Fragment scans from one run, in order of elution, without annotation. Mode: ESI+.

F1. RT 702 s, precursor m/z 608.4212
- 608.4221 ... 100
- 310.3120 ... 23
- 606.5604 ... 20
- 271.2309 ... 15
- 572.9742 ... 14
- 191.0748 ... 13
- 354.3384 ... 13
- 379.1902 ... 12
- 605.3861 ... 12
- 552.8787 ... 11
- 327.3297 ... 11
- 605.5816 ... 11
- 340.2619 ... 10
- 591.4834 ... 10
- 560.3056 ... 9
- 227.2023 ... 9
- 299.3143 ... 9
- 218.1349 ... 9
- 264.2703 ... 9
- 372.3543 ... 9
- 233.1768 ... 8
- 542.8288 ... 8
- 382.3904 ... 7
- 266.9917 ... 7
- 606.4233 ... 7
- 590.4927 ... 6
- 321.3762 ... 6
- 589.3388 ... 6
- 594.8481 ... 6
- 606.6436 ... 6
- 605.4789 ... 6
- 599.1222 ... 5

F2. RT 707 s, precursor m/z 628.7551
- 586.4374 ... 100
- 215.1421 ... 38
- 587.4415 ... 28
- 474.3113 ... 26
- 530.3818 ... 25
- 496.8320 ... 22
- 97.1038 ... 21
- 175.1351 ... 19
- 186.1237 ... 19
- 193.1075 ... 19
- 321.2042 ... 19
- 133.0896 ... 18
- 628.7493 ... 18
- 117.0943 ... 17
- 288.3284 ... 17
- 233.1908 ... 17
- 244.1665 ... 17
- 345.2106 ... 16
- 264.2663 ... 15
- 503.3149 ... 15
- 590.5489 ... 15
- 438.7706 ... 14
- 319.2406 ... 14
- 379.7466 ... 14
- 355.0786 ... 13
- 215.0974 ... 13
- 269.3118 ... 13
- 446.2808 ... 13
- 624.7085 ... 13
- 626.2910 ... 13
- 309.2054 ... 13
- 389.2377 ... 13
- 425.0226 ... 13
- 447.2850 ... 13
- 183.0704 ... 12
- 626.5448 ... 12

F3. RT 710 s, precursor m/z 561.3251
- 559.3825 ... 100
- 561.3228 ... 34
- 559.5161 ... 14
- 359.3128 ... 14
- 285.2887 ... 11
- 258.1079 ... 11
- 559.6124 ... 10
- 156.1346 ... 10
- 270.2425 ... 10
- 517.3236 ... 10
- 338.1559 ... 9
- 516.3330 ... 9
- 132.9888 ... 8
- 546.7573 ... 8
- 241.1104 ... 7
- 514.5287 ... 7
- 515.3723 ... 7
- 513.2670 ... 7
- 515.3152 ... 7
- 297.0960 ... 6
- 439.8291 ... 6
- 310.3217 ... 6
- 396.8715 ... 6
- 521.2782 ... 6
- 267.2639 ... 6
- 506.3952 ... 6
- 492.4069 ... 5
- 519.3420 ... 5
- 525.2706 ... 5
- 240.2408 ... 5
- 528.2133 ... 4

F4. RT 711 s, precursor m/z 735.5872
- 391.2601 ... 100
- 521.3935 ... 46
- 735.5892 ... 42
- 409.2707 ... 39
- 392.2635 ... 38
- 184.0737 ... 31
- 651.5428 ... 25
- 522.3962 ... 23
- 695.4639 ... 18
- 363.2621 ... 15
- 624.4627 ... 13
- 363.1944 ... 13
- 733.5729 ... 12
- 623.4629 ... 12
- 521.4555 ... 11
- 101.0712 ... 10
- 509.6663 ... 10
- 678.4780 ... 10
- 157.1224 ... 10
- 410.2636 ... 10
- 185.0808 ... 10
- 539.4048 ... 10
- 575.4214 ... 10
- 164.0113 ... 9
- 234.1365 ... 9
- 597.4763 ... 9
- 522.4774 ... 9
- 122.0196 ... 9
- 256.1064 ... 9
- 285.1120 ... 9
- 379.1701 ... 8
- 526.3649 ... 8
- 591.5306 ... 8
- 247.1953 ... 8
- 394.2782 ... 8
- 279.1370 ... 8

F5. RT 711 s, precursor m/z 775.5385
- 775.5352 ... 100
- 341.1704 ... 36
- 663.3958 ... 22
- 772.5722 ... 22
- 773.5499 ... 21
- 307.0807 ... 18
- 99.1182 ... 17
- 133.0874 ... 16
- 637.6336 ... 16
- 285.1064 ... 16
- 359.1661 ... 16
- 567.3248 ... 16
- 471.2719 ... 16
- 294.6821 ... 15
- 385.7165 ... 15
- 242.2880 ... 15
- 283.0856 ... 15
- 718.5345 ... 15
- 722.5257 ... 15
- 191.0717 ... 14
- 265.2660 ... 14
- 466.4168 ... 14
- 675.5982 ... 14
- 113.1320 ... 14
- 773.1221 ... 14
- 267.0921 ... 14
- 342.1633 ... 14
- 543.3327 ... 14
- 562.5198 ... 14
- 361.1542 ... 13
- 392.2402 ... 13
- 632.5540 ... 13
- 314.1682 ... 13
- 339.2134 ... 13
- 773.6307 ... 13
- 381.1468 ... 13

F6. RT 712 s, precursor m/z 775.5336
- 775.5334 ... 100
- 267.0857 ... 31
- 184.0732 ... 27
- 341.1484 ... 20
- 220.0708 ... 19
- 107.9658 ... 18
- 342.1673 ... 15
- 135.0047 ... 15
- 286.1094 ... 15
- 718.5110 ... 15
- 108.0856 ... 15
- 285.0980 ... 15
- 595.5070 ... 15
- 644.5244 ... 15
- 114.1323 ... 14
- 355.0793 ... 14
- 195.1019 ... 14
- 247.0892 ... 14
- 475.2941 ... 14
- 715.4991 ... 14
- 773.5693 ... 14
- 773.4930 ... 13
- 207.0951 ... 13
- 675.6194 ... 13
- 772.5949 ... 13
- 262.1898 ... 13
- 549.6343 ... 13
- 167.0625 ... 12
- 312.1878 ... 12
- 405.3198 ... 12
- 667.4308 ... 12
- 223.0622 ... 12
- 265.0688 ... 12
- 310.7915 ... 12
- 658.4313 ... 12
- 460.3068 ... 12

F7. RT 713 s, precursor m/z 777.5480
- 777.5491 ... 100
- 775.5328 ... 70
- 717.5129 ... 15
- 774.6216 ... 13
- 591.4014 ... 12
- 285.0936 ... 11
- 775.5864 ... 11
- 265.0707 ... 11
- 267.0861 ... 11
- 224.1680 ... 10
- 286.1022 ... 9
- 447.3027 ... 9
- 303.1954 ... 9
- 666.4434 ... 9
- 266.0730 ... 9
- 351.2093 ... 8
- 158.9668 ... 8
- 239.0994 ... 8
- 342.1673 ... 8
- 521.4058 ... 8
- 481.3109 ... 8
- 715.4965 ... 8
- 737.0251 ... 8
- 341.1517 ... 8
- 579.3434 ... 8
- 665.4169 ... 8
- 713.6306 ... 8
- 96.9200 ... 7
- 130.0663 ... 7
- 383.2807 ... 7
- 503.3587 ... 7
- 605.5320 ... 7
- 625.4105 ... 7
- 146.9833 ... 7
- 363.1860 ... 7
- 167.9939 ... 7

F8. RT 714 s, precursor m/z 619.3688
- 619.3647 ... 100
- 477.9847 ... 25
- 540.0010 ... 23
- 455.9960 ... 19
- 573.3612 ... 17
- 602.4055 ... 17
- 272.1514 ... 16
- 616.5781 ... 16
- 336.2947 ... 14
- 541.0235 ... 14
- 231.1230 ... 13
- 371.2501 ... 13
- 617.5510 ... 13
- 522.7232 ... 12
- 158.9668 ... 12
- 175.0750 ... 12
- 617.4678 ... 12
- 100.0765 ... 11
- 101.0693 ... 11
- 505.3498 ... 11
- 145.1047 ... 11
- 520.5712 ... 11
- 467.8995 ... 11
- 564.3841 ... 11
- 558.0221 ... 11
- 573.4781 ... 11
- 135.1156 ... 10
- 445.2324 ... 10
- 271.0539 ... 10
- 283.2614 ... 10
- 292.3019 ... 10
- 574.3754 ... 10
- 159.1398 ... 9
- 291.9554 ... 9
- 289.9413 ... 9
- 251.2499 ... 9

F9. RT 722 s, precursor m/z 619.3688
- 619.3644 ... 100
- 573.3589 ... 57
- 617.4628 ... 57
- 617.4069 ... 54
- 540.0070 ... 51
- 616.5369 ... 43
- 90.9765 ... 39
- 352.9581 ... 33
- 473.9856 ... 33
- 249.1429 ... 32
- 228.1346 ... 31
- 477.9858 ... 31
- 147.1205 ... 29
- 254.1473 ... 29
- 455.9895 ... 29
- 387.2521 ... 28
- 592.4396 ... 28
- 616.4114 ... 26
- 259.2750 ... 25
- 320.8945 ... 25
- 444.3137 ... 25
- 393.9747 ... 24
- 277.1485 ... 24
- 416.9597 ... 24
- 478.9930 ... 23
- 263.0818 ... 23
- 353.9448 ... 23
- 371.1577 ... 23
- 309.2896 ... 22
- 369.3790 ... 22
- 617.0760 ... 22
- 274.9390 ... 22
- 358.3677 ... 22
- 456.1319 ... 22
- 557.4627 ... 22
- 177.0874 ... 21

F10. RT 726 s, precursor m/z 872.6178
- 872.6199 ... 100
- 870.6031 ... 22
- 812.5920 ... 9
- 117.0902 ... 7
- 363.1742 ... 7
- 813.5806 ... 7
- 869.5693 ... 7
- 200.1202 ... 6
- 362.1559 ... 6
- 532.3148 ... 6
- 242.1518 ... 6
- 737.3912 ... 6
- 587.3702 ... 6
- 784.6277 ... 6
- 810.6002 ... 6
- 191.1568 ... 6
- 360.1461 ... 6
- 714.5646 ... 5
- 842.9238 ... 5
- 251.1236 ... 5
- 323.1158 ... 5
- 822.8851 ... 5
- 242.2902 ... 5
- 827.4705 ... 5
- 292.1758 ... 5
- 437.2527 ... 5
- 703.4335 ... 5
- 115.0749 ... 5
- 690.6439 ... 5
- 318.2010 ... 5
- 361.1465 ... 5
- 572.9634 ... 5
- 609.4951 ... 5
- 815.5513 ... 5
- 812.4887 ... 5
- 326.1325 ... 5

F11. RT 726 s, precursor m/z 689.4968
- 689.4985 ... 100
- 577.3688 ... 28
- 384.6981 ... 10
- 687.6412 ... 10
- 465.2429 ... 9
- 139.1049 ... 9
- 353.2682 ... 8
- 492.5417 ... 8
- 687.5391 ... 8
- 648.4236 ... 8
- 138.0542 ... 8
- 351.3094 ... 8
- 407.2586 ... 8
- 551.4948 ... 8
- 158.9666 ... 8
- 133.0874 ... 7
- 269.2500 ... 7
- 291.2795 ... 7
- 296.9727 ... 7
- 195.1016 ... 7
- 494.3410 ... 7
- 686.6524 ... 7
- 578.3764 ... 7
- 237.1819 ... 7
- 466.2320 ... 7
- 557.4393 ... 7
- 654.0716 ... 7
- 482.9952 ... 6
- 156.0999 ... 6
- 334.1688 ... 6
- 517.3508 ... 6
- 311.2504 ... 6
- 395.3879 ... 6
- 446.8734 ... 6
- 631.5492 ... 6
- 686.5491 ... 6

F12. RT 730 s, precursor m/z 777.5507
- 777.5479 ... 100
- 775.5327 ... 37
- 267.0875 ... 24
- 285.0996 ... 13
- 266.0792 ... 13
- 87.0532 ... 13
- 221.1364 ... 12
- 250.0914 ... 12
- 493.2631 ... 11
- 146.9828 ... 11
- 517.3870 ... 11
- 203.1328 ... 11
- 261.1701 ... 11
- 286.0984 ... 11
- 229.1385 ... 10
- 295.1975 ... 10
- 304.9212 ... 10
- 316.1230 ... 10
- 113.1341 ... 10
- 224.1082 ... 10
- 117.0924 ... 9
- 249.0739 ... 9
- 610.4868 ... 9
- 644.4832 ... 9
- 708.4510 ... 9
- 265.1720 ... 9
- 339.2901 ... 9
- 427.1607 ... 9
- 603.4005 ... 9
- 184.0751 ... 9
- 453.3046 ... 9
- 252.0474 ... 9
- 265.0652 ... 9
- 553.1719 ... 8
- 574.3583 ... 8
- 691.5218 ... 8

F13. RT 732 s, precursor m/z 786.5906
- 184.0759 ... 100
- 786.5876 ... 77
- 784.5707 ... 51
- 279.0885 ... 19
- 164.0089 ... 17
- 460.3116 ... 15
- 708.8548 ... 15
- 675.4621 ... 15
- 461.3827 ... 14
- 147.0051 ... 13
- 173.1499 ... 13
- 206.1410 ... 13
- 86.0971 ... 12
- 284.2662 ... 12
- 164.9982 ... 12
- 337.1486 ... 12
- 461.1991 ... 12
- 604.5468 ... 12
- 599.5053 ... 11
- 149.0027 ... 11
- 267.1671 ... 11
- 331.8371 ... 11
- 389.2611 ... 11
- 341.3004 ... 11
- 376.1731 ... 11
- 404.2484 ... 11
- 422.2826 ... 11
- 661.6239 ... 11
- 747.5186 ... 11
- 248.2470 ... 10
- 318.8723 ... 10
- 459.2545 ... 10
- 245.1311 ... 10
- 257.9170 ... 10
- 723.4656 ... 10
- 725.5189 ... 10

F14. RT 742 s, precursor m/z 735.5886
- 391.2574 ... 100
- 521.3980 ... 61
- 392.2625 ... 59
- 409.2773 ... 56
- 184.0772 ... 37
- 279.1283 ... 35
- 87.0459 ... 30
- 410.2711 ... 28
- 591.5234 ... 23
- 728.9794 ... 19
- 577.4408 ... 19
- 243.1213 ... 18
- 421.2738 ... 18
- 185.0448 ... 18
- 200.1192 ... 18
- 696.4977 ... 17
- 196.1751 ... 17
- 466.4430 ... 17
- 227.0074 ... 17
- 387.2135 ... 16
- 234.1185 ... 16
- 386.6896 ... 16
- 434.2115 ... 15
- 507.3941 ... 15
- 197.1173 ... 15
- 522.3948 ... 15
- 620.5433 ... 15
- 644.8727 ... 15
- 186.0820 ... 14
- 203.1209 ... 14
- 523.3961 ... 14
- 355.2479 ... 14
- 732.5317 ... 14
- 514.9579 ... 13
- 733.7208 ... 13
- 164.0037 ... 13

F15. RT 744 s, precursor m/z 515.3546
- 515.3521 ... 100
- 184.8904 ... 25
- 87.0346 ... 20
- 305.1293 ... 18
- 124.0878 ... 17
- 479.7369 ... 17
- 470.3613 ... 16
- 376.2143 ... 15
- 417.0039 ... 15
- 346.3195 ... 15
- 256.2580 ... 14
- 418.2917 ... 14
- 283.2675 ... 14
- 284.2641 ... 13
- 424.7030 ... 13
- 430.4122 ... 13
- 427.2631 ... 13
- 285.8192 ... 12
- 422.2078 ... 12
- 469.3315 ... 12
- 471.3000 ... 12
- 506.7081 ... 12
- 216.9263 ... 11
- 354.8089 ... 11
- 470.3105 ... 11
- 512.5082 ... 11
- 369.2260 ... 11
- 134.0959 ... 11
- 241.2677 ... 10
- 295.1460 ... 10
- 403.2726 ... 10
- 513.5300 ... 10
- 186.8878 ... 10
- 365.1388 ... 10
- 513.3799 ... 10
- 282.8795 ... 10

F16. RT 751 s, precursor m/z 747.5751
- 747.5737 ... 100
- 745.5571 ... 50
- 635.4535 ... 22
- 604.5399 ... 20
- 329.1626 ... 17
- 636.4838 ... 16
- 475.3895 ... 16
- 184.0760 ... 16
- 217.9234 ... 15
- 99.0846 ... 15
- 705.0012 ... 14
- 633.5848 ... 14
- 745.4733 ... 13
- 227.2321 ... 13
- 335.1402 ... 13
- 393.1938 ... 13
- 560.4949 ... 13
- 136.1226 ... 13
- 175.1355 ... 13
- 608.5932 ... 13
- 634.4431 ... 13
- 177.1174 ... 12
- 195.0143 ... 12
- 329.8518 ... 12
- 421.0902 ... 12
- 633.3497 ... 12
- 636.4293 ... 12
- 289.2242 ... 11
- 605.5521 ... 11
- 523.3480 ... 11
- 308.3049 ... 11
- 384.1412 ... 11
- 437.2987 ... 11
- 492.3283 ... 10
- 86.1007 ... 10
- 478.3109 ... 10

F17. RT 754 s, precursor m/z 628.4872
- 560.5013 ... 100
- 561.5040 ... 67
- 562.5074 ... 18
- 558.9969 ... 13
- 204.0998 ... 12
- 123.0406 ... 12
- 242.2788 ... 11
- 256.1542 ... 11
- 361.9216 ... 11
- 626.6784 ... 11
- 187.0620 ... 10
- 457.1178 ... 10
- 561.6151 ... 10
- 371.2460 ... 9
- 115.0899 ... 9
- 568.8885 ... 9
- 355.0604 ... 8
- 518.3660 ... 8
- 225.0438 ... 8
- 391.2134 ... 8
- 626.3450 ... 8
- 393.9665 ... 8
- 601.5516 ... 8
- 353.2199 ... 7
- 417.2197 ... 7
- 407.2990 ... 7
- 546.9809 ... 7
- 566.4683 ... 7
- 107.9678 ... 7
- 175.9519 ... 7
- 263.2433 ... 7
- 374.1319 ... 7
- 626.6187 ... 7
- 260.1914 ... 6
- 265.1917 ... 6
- 337.1262 ... 6

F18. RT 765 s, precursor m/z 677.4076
- 677.4095 ... 100
- 538.3979 ... 20
- 537.3998 ... 17
- 539.3929 ... 17
- 225.1693 ... 17
- 87.0441 ... 13
- 673.4782 ... 13
- 265.2697 ... 13
- 435.2603 ... 13
- 472.1188 ... 12
- 520.4672 ... 12
- 380.3212 ... 12
- 642.6337 ... 11
- 175.1330 ... 11
- 361.0981 ... 11
- 560.5375 ... 11
- 585.5180 ... 11
- 331.3338 ... 11
- 392.3904 ... 11
- 421.2536 ... 11
- 663.4574 ... 10
- 675.6044 ... 10
- 292.2950 ... 10
- 462.4078 ... 10
- 445.4131 ... 10
- 631.3986 ... 9
- 531.3118 ... 9
- 565.3955 ... 9
- 600.5192 ... 9
- 675.5010 ... 8
- 292.3395 ... 8
- 607.2800 ... 8
- 269.2473 ... 8
- 452.2776 ... 8
- 636.4655 ... 8
- 664.4798 ... 8

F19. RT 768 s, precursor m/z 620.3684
- 540.0073 ... 100
- 618.5911 ... 85
- 477.9896 ... 60
- 617.4734 ... 58
- 620.3693 ... 55
- 332.9605 ... 46
- 558.0253 ... 42
- 494.0238 ... 40
- 541.1118 ... 40
- 616.3221 ... 40
- 594.4166 ... 38
- 162.9389 ... 37
- 268.9865 ... 35
- 573.3663 ... 35
- 240.9968 ... 34
- 423.1571 ... 34
- 161.0439 ... 33
- 291.9488 ... 33
- 290.0600 ... 32
- 290.9274 ... 32
- 355.3831 ... 32
- 505.3663 ... 32
- 278.0665 ... 31
- 97.1002 ... 30
- 307.0917 ... 30
- 577.3266 ... 30
- 617.4136 ... 29
- 230.9963 ... 27
- 403.1380 ... 27
- 618.4838 ... 27
- 245.8785 ... 27
- 313.1899 ... 26
- 222.9971 ... 26
- 539.3976 ... 26
- 537.3820 ... 25
- 431.3666 ... 24

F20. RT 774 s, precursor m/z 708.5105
- 607.3913 ... 100
- 551.3324 ... 63
- 495.2650 ... 45
- 608.3947 ... 40
- 663.4552 ... 28
- 664.4628 ... 27
- 496.2713 ... 19
- 551.3889 ... 15
- 665.4561 ... 15
- 552.3345 ... 14
- 553.3238 ... 12
- 497.2616 ... 11
- 264.1304 ... 10
- 609.3942 ... 10
- 323.1639 ... 10
- 627.4188 ... 8
- 706.4427 ... 8
- 451.6803 ... 8
- 286.1395 ... 7
- 304.1523 ... 7
- 389.9908 ... 7
- 462.2794 ... 7
- 605.2664 ... 7
- 266.2637 ... 7
- 389.3002 ... 7
- 500.0715 ... 7
- 185.0768 ... 7
- 264.2661 ... 7
- 122.9368 ... 7
- 639.5026 ... 7
- 133.0803 ... 7
- 497.2217 ... 6
- 322.1698 ... 6
- 608.4836 ... 6
- 413.2694 ... 6
- 440.2039 ... 6

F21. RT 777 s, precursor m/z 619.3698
- 619.3690 ... 100
- 617.4833 ... 28
- 375.2445 ... 18
- 540.0092 ... 18
- 393.9767 ... 17
- 264.2735 ... 17
- 243.2921 ... 16
- 573.3577 ... 14
- 616.5866 ... 14
- 499.4689 ... 12
- 239.0935 ... 11
- 274.9330 ... 11
- 283.2851 ... 11
- 502.9000 ... 11
- 477.9922 ... 10
- 334.9586 ... 10
- 146.9666 ... 10
- 329.1016 ... 10
- 560.5095 ... 9
- 574.3624 ... 9
- 266.2776 ... 7
- 458.0072 ... 7
- 473.2989 ... 7
- 290.9207 ... 7
- 573.4073 ... 7
- 559.3665 ... 6

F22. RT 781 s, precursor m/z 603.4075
- 603.4053 ... 100
- 537.3951 ... 21
- 249.1330 ... 20
- 263.1683 ... 20
- 537.4304 ... 20
- 134.0865 ... 17
- 164.9208 ... 16
- 475.3012 ... 16
- 203.1315 ... 15
- 538.4159 ... 15
- 601.5294 ... 15
- 207.0973 ... 13
- 366.9334 ... 13
- 494.9809 ... 13
- 373.2354 ... 12
- 221.1152 ... 12
- 544.3929 ... 12
- 556.5889 ... 12
- 555.2812 ... 10
- 141.1589 ... 9
- 598.3802 ... 8

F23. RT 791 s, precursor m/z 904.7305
- 242.2868 ... 100
- 243.2850 ... 30
- 247.1702 ... 28
- 627.5330 ... 21
- 663.4481 ... 15
- 243.1986 ... 13
- 551.3336 ... 12
- 245.8724 ... 12
- 246.2420 ... 12
- 664.4819 ... 12
- 97.1041 ... 11
- 245.2369 ... 11
- 663.5223 ... 11
- 665.4528 ... 10
- 148.9493 ... 10
- 157.1252 ... 10
- 810.6049 ... 9
- 77.9583 ... 9
- 244.1700 ... 9
- 158.9670 ... 9
- 607.3932 ... 9
- 246.1212 ... 9
- 379.1593 ... 9
- 490.9536 ... 9
- 103.9433 ... 9
- 305.9850 ... 8
- 326.0112 ... 8
- 364.7299 ... 8
- 293.1049 ... 8
- 294.9353 ... 8
- 762.5003 ... 8
- 283.0175 ... 8
- 233.2132 ... 8
- 573.4978 ... 8
- 608.3827 ... 8
- 203.1268 ... 8

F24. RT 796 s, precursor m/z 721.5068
- 184.0749 ... 100
- 577.5195 ... 93
- 578.5264 ... 75
- 605.5553 ... 30
- 542.4911 ... 27
- 579.5222 ... 27
- 313.2765 ... 25
- 265.2512 ... 24
- 666.4882 ... 21
- 182.1496 ... 20
- 171.0949 ... 19
- 184.1079 ... 19
- 124.1658 ... 18
- 95.0873 ... 18
- 117.0884 ... 18
- 336.7583 ... 16
- 282.2805 ... 16
- 259.0900 ... 16
- 414.2778 ... 15
- 576.5701 ... 15
- 266.2614 ... 15
- 97.0650 ... 14
- 310.3085 ... 14
- 264.2445 ... 14
- 308.2913 ... 14
- 597.5323 ... 14
- 579.5930 ... 14
- 445.0065 ... 13
- 185.0974 ... 13
- 239.2411 ... 13
- 496.2710 ... 13
- 563.5115 ... 13
- 86.0953 ... 12
- 179.1492 ... 12
- 183.9947 ... 12
- 628.5270 ... 12

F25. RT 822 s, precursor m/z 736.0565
- 644.0149 ... 100
- 645.0089 ... 24
- 115.0359 ... 22
- 443.3846 ... 16
- 576.4141 ... 15
- 366.9994 ... 14
- 556.7737 ... 14
- 644.1207 ... 14
- 211.1136 ... 13
- 537.2847 ... 13
- 201.1228 ... 13
- 498.8377 ... 13
- 592.7888 ... 13
- 216.1370 ... 12
- 568.2205 ... 12
- 646.0140 ... 12
- 544.3437 ... 12
- 562.5438 ... 12
- 428.1684 ... 12
- 590.8206 ... 12
- 520.8251 ... 11
- 525.3807 ... 11
- 589.0776 ... 11
- 622.0505 ... 11
- 464.2217 ... 11
- 429.3127 ... 10
- 555.1520 ... 10
- 588.7399 ... 10
- 247.1454 ... 10
- 250.8751 ... 10
- 475.0731 ... 10
- 508.9624 ... 10
- 712.9828 ... 9
- 519.7687 ... 9
- 643.7878 ... 9
- 568.8129 ... 9

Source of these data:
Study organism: Homo sapiens
MS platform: maXis
Preparation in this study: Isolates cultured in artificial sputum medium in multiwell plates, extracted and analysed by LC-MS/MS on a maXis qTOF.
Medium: artificial sputum medium
Material: culture
Study: CF Strains ASM Media
